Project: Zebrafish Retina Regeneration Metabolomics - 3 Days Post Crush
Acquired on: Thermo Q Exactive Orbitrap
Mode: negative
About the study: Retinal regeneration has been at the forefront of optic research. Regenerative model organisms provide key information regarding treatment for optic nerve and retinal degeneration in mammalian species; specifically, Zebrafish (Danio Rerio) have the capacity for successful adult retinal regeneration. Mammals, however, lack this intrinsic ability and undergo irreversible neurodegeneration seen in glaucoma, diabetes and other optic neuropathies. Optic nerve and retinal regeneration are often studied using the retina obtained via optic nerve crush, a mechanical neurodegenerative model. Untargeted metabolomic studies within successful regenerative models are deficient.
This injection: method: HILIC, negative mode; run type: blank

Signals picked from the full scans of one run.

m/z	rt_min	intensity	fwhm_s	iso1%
131.989	1.09	3.8e4	12	-
230.945	1.09	3.6e4	7	-
257.820	1.11	4.4e4	34	-
342.799	1.11	4.2e4	12	-
255.822	1.11	4.0e4	21	-
145.076	1.11	3.9e4	12	-
160.954	1.11	3.6e4	9	-
237.917	1.11	3.4e4	9	-
131.019	1.13	5.2e4	37	-
113.988	1.13	3.5e4	9	-
281.249	1.14	1.6e5	156	-
339.201	1.14	7.4e4	54	-
240.942	1.14	3.8e4	6	-
434.862	1.14	3.8e4	9	-
147.029	1.16	8.5e4	18	-
164.839	1.16	6.1e4	16	-
187.061	1.16	4.8e4	9	-
174.954	1.16	4.6e4	25	-
163.039	1.16	4.4e4	12	-
173.118	1.18	1.7e5	23	-
203.032	1.18	1.3e5	17	-
178.988	1.18	6.2e4	16	-
243.010	1.18	4.6e4	8	-
174.954	1.18	4.5e4	12	-
154.998	1.18	3.8e4	19	-
176.932	1.18	3.7e4	12	-
183.992	1.18	3.5e4	13	-
227.973	1.20	4.6e4	15	-
251.149	1.20	3.8e4	16	-
116.006	1.20	3.2e4	13	-
105.045	1.20	3.1e4	22	-
252.969	1.21	5.7e4	24	-
141.030	1.21	4.3e4	28	-
172.105	1.21	4.1e4	9	-
236.871	1.21	4.1e4	18	-
206.155	1.21	3.9e4	10	-
393.279	1.23	1.4e5	155	-
217.017	1.23	5.7e4	16	-
201.113	1.23	4.8e4	24	-
168.986	1.23	3.6e4	9	-
294.943	1.23	3.6e4	6	-
290.884	1.25	5.6e4	51	-
176.127	1.25	5.1e4	40	-
172.830	1.25	3.7e4	7	-
220.147	1.27	4.6e4	19	-
116.946	1.28	6.6e4	26	-
197.154	1.28	5.6e4	15	-
294.889	1.28	4.2e4	17	-
240.942	1.28	4.1e4	8	-
283.894	1.30	3.2e4	9	-
187.134	1.32	5.7e4	97	-
148.023	1.32	4.9e4	16	-
158.926	1.32	4.7e4	13	-
242.873	1.32	4.6e4	23	-
134.080	1.32	4.4e4	51	-
136.040	1.32	4.1e4	21	-
134.035	1.32	3.5e4	21	-
367.892	1.32	3.5e4	14	-
162.111	1.34	6.3e4	184	-
293.946	1.34	4.5e4	31	-
273.892	1.34	4.1e4	8	-
375.180	1.34	3.5e4	8	-
168.836	1.34	3.2e4	8	-
147.029	1.35	8.5e4	8	-
141.055	1.35	4.0e4	18	-
200.851	1.35	3.5e4	9	-
116.911	1.35	3.4e4	9	-
174.954	1.37	6.0e4	10	-
116.021	1.37	5.6e4	18	-
498.971	1.37	3.6e4	8	-
90.027	1.39	3.1e4	13	-
183.102	1.41	4.2e4	26	-
121.040	1.41	4.1e4	13	-
131.956	1.41	3.0e4	9	-
158.918	1.42	3.9e4	10	-
129.030	1.44	4.0e4	9	-
98.948	1.44	3.5e4	7	-
130.095	1.44	3.3e4	16	-
116.920	1.46	1.1e5	19	-
226.109	1.46	4.5e4	15	-
116.914	1.48	9.6e4	12	-
163.896	1.48	5.1e4	17	-
239.067	1.48	5.0e4	9	-
337.237	1.49	5.5e4	10	-
339.797	1.49	5.3e4	9	-
97.971	1.49	4.3e4	5	-
342.799	1.49	4.2e4	9	-
163.949	1.49	4.1e4	29	-
110.024	1.49	3.4e4	17	-
168.999	1.51	8.4e4	18	-
130.058	1.51	5.5e4	36	-
215.129	1.51	4.0e4	17	-
350.851	1.51	3.9e4	26	-
147.029	1.53	7.4e4	14	-
166.993	1.53	4.7e4	37	-
220.147	1.53	4.5e4	21	-
170.938	1.53	3.6e4	10	-
167.835	1.55	4.9e4	25	-
116.941	1.56	8.4e4	21	-
257.820	1.56	3.2e4	10	-
158.943	1.58	1.9e5	5	-
128.034	1.58	5.3e4	20	-
465.010	1.60	4.4e4	16	-
176.932	1.60	4.3e4	14	-
294.889	1.60	3.8e4	8	-
175.087	1.60	3.8e4	9	-
353.217	1.60	3.3e4	12	-
202.906	1.62	7.8e4	30	-
174.954	1.62	5.2e4	15	-
161.935	1.62	5.1e4	25	-
119.975	1.62	4.7e4	15	-
176.127	1.62	4.4e4	17	-
330.166	1.62	3.3e4	6	-
255.823	1.63	3.5e4	5	-
141.055	1.65	3.9e4	12	-
124.003	1.67	4.6e4	26	-
161.893	1.67	3.5e4	7	-
122.024	1.69	6.2e4	19	-
121.040	1.69	5.2e4	12	-
88.003	1.69	4.2e4	18	-
147.029	1.70	7.7e4	14	-
203.155	1.70	5.2e4	22	-
158.955	1.70	4.7e4	38	-
197.154	1.70	4.6e4	18	-
113.988	1.72	4.6e4	5	-
379.253	1.74	1.7e5	88	-
101.923	1.74	5.0e4	46	-
203.904	1.74	4.6e4	36	-
236.871	1.74	4.4e4	27	-
134.035	1.74	4.3e4	12	-
221.122	1.74	4.3e4	16	-
342.799	1.74	3.7e4	6	-
131.989	1.76	4.0e4	71	-
201.113	1.77	5.3e4	10	-
375.180	1.77	4.3e4	9	-
137.986	1.77	3.9e4	35	-
163.896	1.79	4.3e4	8	-
167.836	1.81	6.2e4	20	-
393.102	1.81	6.0e4	23	-
239.872	1.81	3.3e4	10	-
221.104	1.83	6.5e4	139	-
116.946	1.83	6.1e4	20	-
183.102	1.83	4.3e4	19	-
154.996	1.84	4.0e4	44	-
122.975	1.86	6.8e4	44	-
164.895	1.86	4.0e4	12	-
87.727	1.86	3.8e4	19	-
170.938	1.86	3.4e4	9	-
392.906	1.86	3.0e4	8	-
175.001	1.88	4.8e4	57	-
158.945	1.89	7.2e4	28	-
131.956	1.89	3.9e4	7	-
116.920	1.91	1.1e5	16	-
789.529	1.91	5.0e4	12	-
143.034	1.91	4.9e4	32	-
314.785	1.91	4.7e4	19	-
97.971	1.91	4.5e4	54	-
206.155	1.91	3.6e4	4	-
158.911	1.91	3.2e4	8	-
176.082	1.93	4.6e4	75	-
148.023	1.93	3.9e4	13	-
76.958	1.96	5.2e4	38	-
378.754	1.96	4.1e4	6	-
203.904	1.96	3.6e4	5	-
339.201	1.98	5.9e4	77	-
174.954	1.98	5.1e4	61	-
128.034	1.98	4.1e4	21	-
215.017	2.00	4.3e4	6	-
166.993	2.02	5.2e4	36	-
116.024	2.02	3.5e4	8	-
202.906	2.05	8.0e4	21	-
118.917	2.05	3.5e4	13	-
147.029	2.07	8.4e4	66	-
167.836	2.07	5.7e4	10	-
117.931	2.09	1.2e5	4	-
163.911	2.09	4.2e4	36	-
123.055	2.10	5.1e4	46	-
124.003	2.10	3.8e4	5	-
116.920	2.12	1.3e5	14	-
159.935	2.12	7.7e4	20	-
134.921	2.12	5.6e4	98	-
116.919	2.12	4.8e4	12	-
290.884	2.12	4.6e4	10	-
247.171	2.12	3.9e4	9	-
161.893	2.14	3.9e4	10	-
175.937	2.14	3.6e4	17	-
260.863	2.16	1.0e5	76	-
130.928	2.16	9.8e4	107	-
179.997	2.16	6.6e4	68	-
158.948	2.17	9.3e4	23	-
158.947	2.17	7.0e4	19	-
121.040	2.19	1.0e5	10	-
112.987	2.19	6.0e4	71	-
101.923	2.19	5.7e4	41	-
170.996	2.19	5.0e4	23	-
138.889	2.19	3.4e4	12	-
207.114	2.19	3.2e4	15	-
283.894	2.21	5.1e4	46	-
395.275	2.21	5.0e4	27	-
126.952	2.21	4.9e4	51	-
